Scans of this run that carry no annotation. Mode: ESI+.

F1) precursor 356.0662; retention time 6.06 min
vs (50-100%)	253.998 272.009 328.071
s (20-50%)	226.951 240.966
m (5-20%)	212.972 230.982 235.988 295.024 329.074

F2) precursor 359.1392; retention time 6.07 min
vs (50-100%)	149.060 272.080
s (20-50%)	290.091 295.096
m (5-20%)	105.033 254.069 273.084 277.085 313.108 318.112

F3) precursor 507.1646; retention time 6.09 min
vs (50-100%)	392.066 448.128
m (5-20%)	336.003 393.068 447.236
w (0-5%)	399.178 449.131

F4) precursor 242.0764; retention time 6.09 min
vs (50-100%)	200.118
s (20-50%)	199.116
m (5-20%)	155.096 200.201 201.121 242.077
w (0-5%)	109.101 127.028 183.091 227.953

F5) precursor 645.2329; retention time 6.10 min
vs (50-100%)	392.066 448.128
m (5-20%)	336.003 345.016 393.069 449.131
w (0-5%)	374.055

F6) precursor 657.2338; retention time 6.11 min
vs (50-100%)	392.066 448.128
m (5-20%)	336.003 345.016 393.069 449.130 460.129
w (0-5%)	154.049 157.101 374.056

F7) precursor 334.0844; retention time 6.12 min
vs (50-100%)	270.042 288.052 293.058
s (20-50%)	311.068 334.084
m (5-20%)	158.974 252.031 294.061
w (0-5%)	271.045 289.055

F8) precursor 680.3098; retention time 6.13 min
vs (50-100%)	465.131
s (20-50%)	412.156 609.259
m (5-20%)	421.141 438.144 440.187 447.121 466.137 637.292 680.310

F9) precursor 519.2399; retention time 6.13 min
vs (50-100%)	519.240
s (20-50%)	253.015
m (5-20%)	278.023 421.130
w (0-5%)	211.123 251.018 252.021 254.021 293.047 420.135

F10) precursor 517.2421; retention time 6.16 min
vs (50-100%)	517.242
s (20-50%)	251.017
m (5-20%)	276.026 419.132
w (0-5%)	70.065 211.123 252.023 277.032 291.049 347.111

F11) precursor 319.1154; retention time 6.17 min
vs (50-100%)	272.080
s (20-50%)	290.091 295.096
m (5-20%)	254.069 273.083 277.085 291.094 296.099
w (0-5%)	236.058 313.107

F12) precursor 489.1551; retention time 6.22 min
vs (50-100%)	392.066 448.128
s (20-50%)	336.003
m (5-20%)	345.016 374.055 393.069 449.131
w (0-5%)	278.982 334.995 350.055

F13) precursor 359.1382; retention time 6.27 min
vs (50-100%)	272.080
s (20-50%)	290.091 295.096
m (5-20%)	87.044 149.060 254.069 273.084 277.085 278.050 318.112

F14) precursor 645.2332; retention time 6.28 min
vs (50-100%)	392.066 448.128
m (5-20%)	336.003 345.016 393.069 449.131
w (0-5%)	374.055

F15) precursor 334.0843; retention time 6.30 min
vs (50-100%)	270.042 288.052 293.058
s (20-50%)	311.068 334.084
m (5-20%)	158.974 252.031 289.055 294.061
w (0-5%)	176.984

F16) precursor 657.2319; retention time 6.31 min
vs (50-100%)	392.066 448.128
m (5-20%)	154.049 336.003 393.070 405.074 431.090 445.105 449.130 460.129

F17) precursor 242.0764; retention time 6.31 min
vs (50-100%)	200.118
s (20-50%)	199.116
m (5-20%)	155.096 183.090 200.201 201.121 242.077
w (0-5%)	57.070 95.085 153.091

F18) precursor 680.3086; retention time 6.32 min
vs (50-100%)	465.131 609.260
s (20-50%)	412.157
m (5-20%)	69.980 421.141 438.145 440.187 610.264 637.291 680.313

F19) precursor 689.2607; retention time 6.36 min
vs (50-100%)	392.066 448.129
s (20-50%)	336.004 404.065 492.155
m (5-20%)	348.002 393.068 405.072 436.092 460.132

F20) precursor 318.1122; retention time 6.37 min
vs (50-100%)	272.080
s (20-50%)	290.091 295.096
m (5-20%)	254.069 273.084 277.085 318.113
w (0-5%)	229.074 236.058 313.107

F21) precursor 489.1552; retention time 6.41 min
vs (50-100%)	392.066 448.128
s (20-50%)	336.003
m (5-20%)	345.016 374.055 393.069 449.132
w (0-5%)	278.982 334.995 350.055

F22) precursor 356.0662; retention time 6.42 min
vs (50-100%)	253.998 272.009 328.071
s (20-50%)	226.951 240.966
m (5-20%)	212.972 230.982 235.988 295.024 329.073

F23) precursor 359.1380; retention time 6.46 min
vs (50-100%)	272.080
s (20-50%)	290.091 295.096
m (5-20%)	254.069 273.083 277.083 278.050 318.112
w (0-5%)	214.107 313.107

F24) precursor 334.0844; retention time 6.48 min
vs (50-100%)	270.042 288.053 293.058
s (20-50%)	311.068 334.084
m (5-20%)	158.974 252.031 271.045 289.055 294.061

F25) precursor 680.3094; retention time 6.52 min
vs (50-100%)	465.131 609.260
s (20-50%)	412.156
m (5-20%)	364.071 421.141 438.146 447.121 466.134 637.295 680.311

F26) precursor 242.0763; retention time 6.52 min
vs (50-100%)	200.117
s (20-50%)	199.116
m (5-20%)	154.095 155.096 183.091 200.201 201.121 242.076
w (0-5%)	81.070 95.085

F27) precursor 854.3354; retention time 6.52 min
vs (50-100%)	154.050 392.065 448.127 460.131
s (20-50%)	210.112 461.133
m (5-20%)	336.005 431.087 449.130 657.231

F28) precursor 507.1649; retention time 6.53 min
vs (50-100%)	392.066 448.128
m (5-20%)	336.004
w (0-5%)	220.131 341.772 345.016 374.052 393.068 467.566

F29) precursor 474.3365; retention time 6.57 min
vs (50-100%)	474.335
m (5-20%)	272.081 378.050 433.165 434.114
w (0-5%)	198.112 293.177 295.096 434.168 451.175

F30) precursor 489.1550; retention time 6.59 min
vs (50-100%)	392.066
s (20-50%)	336.004 448.128
m (5-20%)	345.016 374.055 393.069 449.131
w (0-5%)	278.982 334.995 350.055

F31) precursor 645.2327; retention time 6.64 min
vs (50-100%)	392.066 448.128
m (5-20%)	336.003 345.015 393.069 449.132
w (0-5%)	374.055

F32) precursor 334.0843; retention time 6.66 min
vs (50-100%)	270.042 288.053 293.058
s (20-50%)	311.069 334.084
m (5-20%)	158.974 176.984 252.031 289.055 294.061

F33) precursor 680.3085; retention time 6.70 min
vs (50-100%)	465.131 609.260
s (20-50%)	412.156 637.292 680.308
m (5-20%)	364.071 421.141 438.144 466.135 610.263

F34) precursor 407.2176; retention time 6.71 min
vs (50-100%)	154.050 210.112 365.136
s (20-50%)	366.139
m (5-20%)	168.065
w (0-5%)	112.039 211.114

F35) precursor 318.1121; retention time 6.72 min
vs (50-100%)	272.080
s (20-50%)	290.091 295.096
m (5-20%)	254.069 273.083 277.086 313.106 318.113
w (0-5%)	236.058

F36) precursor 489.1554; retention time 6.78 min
vs (50-100%)	392.066 448.128
s (20-50%)	336.004
m (5-20%)	345.016 374.055 393.069 449.131
w (0-5%)	278.982 334.995 350.055

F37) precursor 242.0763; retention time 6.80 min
vs (50-100%)	200.118
s (20-50%)	199.116
m (5-20%)	154.094 155.096 183.091 200.201 201.120 242.076
w (0-5%)	81.070 95.086

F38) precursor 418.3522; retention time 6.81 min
vs (50-100%)	81.070 98.984 117.929 134.096 143.081 155.010 355.282 362.104 377.078 395.098

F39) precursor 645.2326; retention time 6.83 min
vs (50-100%)	392.066 448.128
m (5-20%)	336.003 345.016 393.069 449.131
w (0-5%)	374.054

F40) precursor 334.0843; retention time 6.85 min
vs (50-100%)	270.042 288.053 293.058
s (20-50%)	311.069 334.084
m (5-20%)	158.974 252.031 271.045 289.056 294.061

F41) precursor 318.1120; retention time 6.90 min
vs (50-100%)	272.080
s (20-50%)	290.091 295.096
m (5-20%)	254.069 273.083 277.085 318.113
w (0-5%)	229.075 236.057 313.106

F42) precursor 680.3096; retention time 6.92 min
vs (50-100%)	465.131 609.260
s (20-50%)	412.157 680.309
m (5-20%)	336.077 421.142 438.142 440.190 610.266 637.291

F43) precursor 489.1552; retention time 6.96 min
vs (50-100%)	392.066 448.128
s (20-50%)	336.003
m (5-20%)	345.016 374.055 393.069 449.132
w (0-5%)	278.982 334.995 350.055

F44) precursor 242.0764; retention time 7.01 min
vs (50-100%)	200.118
s (20-50%)	199.116
m (5-20%)	155.096 178.959 183.092 200.201 201.121 242.076
w (0-5%)	95.085 154.094

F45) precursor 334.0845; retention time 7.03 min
vs (50-100%)	270.042 288.053 293.058
s (20-50%)	311.068 334.084
m (5-20%)	158.974 252.031 287.056 289.055 294.061

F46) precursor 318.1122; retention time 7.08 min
vs (50-100%)	272.080
s (20-50%)	290.091 295.096
m (5-20%)	254.069 273.084 277.086 318.113
w (0-5%)	229.074 236.058 313.107

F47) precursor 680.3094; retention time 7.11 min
vs (50-100%)	465.131
s (20-50%)	412.156 609.260 680.310
m (5-20%)	288.053 364.072 421.141 438.145 466.134 637.291

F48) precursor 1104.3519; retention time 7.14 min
vs (50-100%)	392.066 405.073 448.128 461.136
s (20-50%)	154.050 445.105 459.121 460.128 712.158 1104.354

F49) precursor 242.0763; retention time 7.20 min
vs (50-100%)	200.118
s (20-50%)	199.116
m (5-20%)	154.094 155.096 178.960 200.200 201.121 242.076
w (0-5%)	95.086 183.091

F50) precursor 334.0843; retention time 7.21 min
vs (50-100%)	270.042 288.053 293.058
s (20-50%)	311.069 334.084
m (5-20%)	158.974 252.031 287.055 289.055 294.061

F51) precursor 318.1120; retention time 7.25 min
vs (50-100%)	272.080
s (20-50%)	290.091 295.096
m (5-20%)	254.069 273.084 277.086 318.114
w (0-5%)	60.045 121.065 313.106

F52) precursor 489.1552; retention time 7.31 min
vs (50-100%)	392.066 448.128
s (20-50%)	336.004
m (5-20%)	345.016 374.055 393.069 449.132
w (0-5%)	334.995 350.055

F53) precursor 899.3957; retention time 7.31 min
vs (50-100%)	465.131 609.260
s (20-50%)	412.157 637.295 680.310
m (5-20%)	421.141 438.147 440.187 610.263 681.310

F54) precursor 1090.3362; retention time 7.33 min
vs (50-100%)	392.066 405.072 447.121 448.128
s (20-50%)	431.089 445.105 446.112 461.136 698.144 1090.337

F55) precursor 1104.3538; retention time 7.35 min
vs (50-100%)	392.066 405.073 448.128 461.136 1104.354
s (20-50%)	154.050 445.105 459.120 460.128 712.158

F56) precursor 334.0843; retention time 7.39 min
vs (50-100%)	270.042 288.053 293.058
s (20-50%)	311.069 334.084
m (5-20%)	158.974 252.031 271.045 287.056 294.061

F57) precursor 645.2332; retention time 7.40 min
vs (50-100%)	392.066 448.128
m (5-20%)	336.004 345.016 393.069 449.131

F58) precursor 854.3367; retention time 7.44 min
vs (50-100%)	154.050 392.066 448.128
s (20-50%)	210.112 460.128
m (5-20%)	336.003 405.073 431.089 445.105 461.135

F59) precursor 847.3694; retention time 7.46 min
vs (50-100%)	392.066 448.128
s (20-50%)	476.124
m (5-20%)	201.163 336.004 345.016 393.068 432.096 449.132 606.236

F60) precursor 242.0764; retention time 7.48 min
vs (50-100%)	200.117
s (20-50%)	199.116
m (5-20%)	155.096 178.960 183.091 200.201 201.121 201.976 242.077
w (0-5%)	95.085

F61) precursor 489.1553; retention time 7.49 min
vs (50-100%)	392.066 448.128
s (20-50%)	336.004
m (5-20%)	345.016 374.055 393.069 449.131
w (0-5%)	278.982 334.995 350.055

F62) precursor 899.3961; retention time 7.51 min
vs (50-100%)	465.131 609.261
s (20-50%)	412.156 637.294 680.310
m (5-20%)	421.140 438.143 440.188 442.204 466.132

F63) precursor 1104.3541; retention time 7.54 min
vs (50-100%)	392.066 405.073 448.128 461.136
s (20-50%)	154.050 364.046 445.104 460.129 712.159 1104.354

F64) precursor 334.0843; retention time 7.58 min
vs (50-100%)	270.042 288.053 293.058
s (20-50%)	311.069 334.084
m (5-20%)	158.974 252.031 287.056 289.056 294.061

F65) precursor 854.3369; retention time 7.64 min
vs (50-100%)	154.050 392.066 448.128 460.129
s (20-50%)	210.112 431.089 445.105 461.135
m (5-20%)	405.073 657.233

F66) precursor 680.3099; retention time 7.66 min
vs (50-100%)	465.131 609.261
s (20-50%)	412.156 680.310
m (5-20%)	421.141 438.144 440.189 466.134 610.265 637.293

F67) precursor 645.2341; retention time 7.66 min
vs (50-100%)	392.066 448.128
m (5-20%)	336.003 345.015 393.068 449.133
w (0-5%)	374.056

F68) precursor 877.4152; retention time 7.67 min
vs (50-100%)	176.032 232.094 392.065 448.128 465.132 609.261 680.311
s (20-50%)	233.096 438.144 662.299

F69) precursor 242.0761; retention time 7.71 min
vs (50-100%)	200.118
s (20-50%)	199.116
m (5-20%)	154.095 155.096 178.959 183.090 200.201 201.121 201.976 242.077

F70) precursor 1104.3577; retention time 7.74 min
vs (50-100%)	392.066 405.073 448.128 461.136 712.159
s (20-50%)	154.050 445.105 459.121 460.128 1104.354

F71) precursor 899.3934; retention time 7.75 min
vs (50-100%)	465.131 609.260 680.309
s (20-50%)	412.156 438.145 610.263 637.292
m (5-20%)	421.143 466.133 681.312

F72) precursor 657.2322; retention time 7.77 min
vs (50-100%)	154.050 392.065 431.090 445.104 448.128 460.129
s (20-50%)	210.112 405.073 461.136
m (5-20%)	336.004

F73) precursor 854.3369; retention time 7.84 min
vs (50-100%)	154.050 392.066 448.128
s (20-50%)	210.112 445.105 460.129
m (5-20%)	336.004 405.073 431.089 461.135

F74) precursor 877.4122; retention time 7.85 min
vs (50-100%)	232.094 392.065 438.144 448.128 465.131 609.260 680.308
s (20-50%)	176.032 364.071 412.156

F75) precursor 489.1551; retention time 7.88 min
vs (50-100%)	392.066
s (20-50%)	448.128
m (5-20%)	336.004 345.016 393.069 449.132
w (0-5%)	350.056 374.055

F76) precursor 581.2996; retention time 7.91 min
vs (50-100%)	212.972 230.982 310.061 313.060
s (20-50%)	226.951 253.998 270.042 288.053 312.052 325.060

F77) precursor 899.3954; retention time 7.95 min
vs (50-100%)	465.131 609.261 680.309
s (20-50%)	412.156 438.144 637.291
m (5-20%)	421.141 440.188 610.264 681.314

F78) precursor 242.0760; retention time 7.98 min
vs (50-100%)	200.118
s (20-50%)	199.116
m (5-20%)	114.956 155.096 178.960 200.199 201.121 201.976 242.077
w (0-5%)	183.091

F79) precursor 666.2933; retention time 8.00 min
vs (50-100%)	451.115 595.245
s (20-50%)	398.141 424.129
m (5-20%)	407.127 452.119 465.129 596.247 623.276 666.295

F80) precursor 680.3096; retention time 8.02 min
vs (50-100%)	465.131 609.260
s (20-50%)	412.156
m (5-20%)	364.071 421.141 438.143 466.134 610.263 637.291 680.309

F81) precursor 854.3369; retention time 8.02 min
vs (50-100%)	154.050 392.066 448.128 460.128
s (20-50%)	210.112 445.105 461.135 657.232
m (5-20%)	405.073 431.089

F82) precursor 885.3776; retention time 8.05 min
vs (50-100%)	451.116 595.246
s (20-50%)	398.141 465.131 623.276 666.294
m (5-20%)	424.129 596.251 667.295 885.379

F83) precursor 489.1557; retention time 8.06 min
vs (50-100%)	392.066
s (20-50%)	336.003 448.128
m (5-20%)	345.016 374.055 393.069 449.132
w (0-5%)	278.982 334.995 350.055

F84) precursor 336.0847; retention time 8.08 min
vs (50-100%)	229.959
s (20-50%)	224.128 238.996 295.058 313.069 336.085
m (5-20%)	187.985 211.001 233.990 257.006

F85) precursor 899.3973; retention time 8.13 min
vs (50-100%)	465.131 609.260 680.310
s (20-50%)	412.156 438.144 637.292
m (5-20%)	421.142 440.188 610.263 681.312

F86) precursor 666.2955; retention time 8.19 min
vs (50-100%)	451.115 595.245
s (20-50%)	398.141 424.130 623.278 666.296
m (5-20%)	69.962 407.124 465.130 596.246

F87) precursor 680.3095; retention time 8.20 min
vs (50-100%)	465.131 609.261
s (20-50%)	412.157 438.144 680.309
m (5-20%)	364.071 421.141 466.134 610.263 637.292

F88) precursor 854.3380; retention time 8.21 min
vs (50-100%)	154.050 392.066 448.129 460.129
s (20-50%)	210.112 431.089 445.105 461.135
m (5-20%)	405.073 657.233

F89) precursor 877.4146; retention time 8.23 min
vs (50-100%)	392.066 438.144 448.128 465.132 609.261 662.300 680.310
s (20-50%)	364.071 412.156 483.207

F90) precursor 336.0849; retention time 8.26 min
vs (50-100%)	229.959
s (20-50%)	238.996 313.069 336.085
m (5-20%)	187.985 211.001 233.991 257.006 280.023 295.058

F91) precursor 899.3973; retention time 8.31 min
vs (50-100%)	465.131 609.261 680.310
s (20-50%)	412.156 438.144 610.264 637.292
m (5-20%)	466.134 681.313 899.398

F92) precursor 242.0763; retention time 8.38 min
vs (50-100%)	200.118
s (20-50%)	199.116
m (5-20%)	114.956 154.094 155.096 178.960 200.201 201.121 201.976 242.076

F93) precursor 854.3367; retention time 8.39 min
vs (50-100%)	392.066 448.128 460.129
s (20-50%)	154.050 210.112 461.134 657.233
m (5-20%)	405.073 431.089 445.105

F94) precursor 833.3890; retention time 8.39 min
vs (50-100%)	438.144 448.128
s (20-50%)	364.071 392.066 435.084 465.131 471.169 607.246
m (5-20%)	336.076 636.284

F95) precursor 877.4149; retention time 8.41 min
vs (50-100%)	392.066 438.144 448.128 465.131 609.260 680.310
s (20-50%)	364.071 412.156 662.300 681.313

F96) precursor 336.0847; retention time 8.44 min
vs (50-100%)	229.959
s (20-50%)	238.996 313.069 336.085
m (5-20%)	187.985 211.001 233.991 257.006 280.023 295.058

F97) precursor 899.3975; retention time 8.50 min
vs (50-100%)	465.131 609.260 680.310
s (20-50%)	412.156 610.264 637.292
m (5-20%)	438.144 440.188 466.134 681.313

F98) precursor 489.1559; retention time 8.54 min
vs (50-100%)	392.066 448.129
s (20-50%)	336.004
m (5-20%)	345.016 374.055 393.069 449.132
w (0-5%)	350.055

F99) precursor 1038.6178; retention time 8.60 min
vs (50-100%)	465.131 609.260 680.310
s (20-50%)	184.073 412.156 637.292
m (5-20%)	438.143 440.188 610.264 681.312

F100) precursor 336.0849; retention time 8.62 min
vs (50-100%)	229.959
s (20-50%)	238.996 295.058 313.069 336.085
m (5-20%)	187.985 211.001 233.990 257.006 280.022

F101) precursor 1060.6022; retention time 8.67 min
vs (50-100%)	790.465
s (20-50%)	380.219 791.469
m (5-20%)	184.073 236.089 434.266 772.453 863.495 864.499
w (0-5%)	507.204

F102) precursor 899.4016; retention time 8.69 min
vs (50-100%)	465.131 609.261 680.310
s (20-50%)	184.073 412.157 438.144 610.263 637.292 681.313
m (5-20%)	308.295

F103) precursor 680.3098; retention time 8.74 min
vs (50-100%)	465.131 609.260
s (20-50%)	412.156 637.292 680.310
m (5-20%)	364.071 421.141 438.144 466.134 610.264

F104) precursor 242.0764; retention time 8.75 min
vs (50-100%)	200.118
s (20-50%)	199.116
m (5-20%)	114.956 132.967 178.959 183.090 200.201 201.121 201.975 242.077

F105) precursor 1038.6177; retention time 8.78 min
vs (50-100%)	184.073 465.131 609.260 680.309
s (20-50%)	412.156 637.292
m (5-20%)	86.096 438.144 610.265 681.312

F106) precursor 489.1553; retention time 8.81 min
vs (50-100%)	392.066 448.128
s (20-50%)	336.003
m (5-20%)	345.016 374.056 393.069 449.132
w (0-5%)	278.982 350.056

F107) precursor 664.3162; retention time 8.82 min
vs (50-100%)	438.144 465.132 495.265
s (20-50%)	336.076 364.071 383.141 439.202 448.127 496.271 607.246

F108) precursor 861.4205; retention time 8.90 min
vs (50-100%)	438.144 448.129 465.131
s (20-50%)	336.075 364.071 392.066 392.139 476.160 499.201 607.245

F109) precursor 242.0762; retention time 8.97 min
vs (50-100%)	200.118
s (20-50%)	199.116
m (5-20%)	114.956 132.967 155.097 178.959 200.200 201.121 201.976 242.076

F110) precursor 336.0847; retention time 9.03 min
vs (50-100%)	229.959
s (20-50%)	238.996 295.058 313.069 336.085
m (5-20%)	187.985 211.001 233.990 257.006 280.022

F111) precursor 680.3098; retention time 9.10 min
vs (50-100%)	465.131 609.260
s (20-50%)	412.156 637.292 680.310
m (5-20%)	364.071 421.141 438.144 466.134 610.264

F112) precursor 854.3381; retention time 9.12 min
vs (50-100%)	392.066 448.128 460.128
s (20-50%)	154.050 210.112 431.089 445.105 461.134 657.232
m (5-20%)	405.073

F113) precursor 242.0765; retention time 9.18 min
vs (50-100%)	200.118
s (20-50%)	178.960 199.116 201.975
m (5-20%)	114.956 132.967 155.097 183.091 201.120 242.077

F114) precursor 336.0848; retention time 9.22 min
vs (50-100%)	229.959 336.085
s (20-50%)	238.996 295.058 313.069
m (5-20%)	187.985 211.001 233.990 257.006 280.022

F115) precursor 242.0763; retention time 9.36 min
vs (50-100%)	200.118
s (20-50%)	178.959 199.116 201.976
m (5-20%)	114.956 132.967 155.096 200.201 201.121 242.077

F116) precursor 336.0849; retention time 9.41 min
vs (50-100%)	229.959
s (20-50%)	238.996 295.058 313.069 336.085
m (5-20%)	187.985 211.001 233.990 257.006 280.022

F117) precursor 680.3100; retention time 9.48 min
vs (50-100%)	465.131 609.261
s (20-50%)	412.156 637.292 680.309
m (5-20%)	364.071 421.141 438.144 466.134 610.264

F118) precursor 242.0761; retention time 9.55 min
vs (50-100%)	200.118
s (20-50%)	178.960 199.116 201.976
m (5-20%)	69.953 114.956 132.967 200.201 201.121 242.077

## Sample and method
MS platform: Q Exactive
This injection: run type: standard; extract: ethyl acetate; method: C18 reverse phase, positive ESI, Q Exactive
Data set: Chemical and Genetic Fungal Diversity
Keywords: LCMS, ALTERNARIA
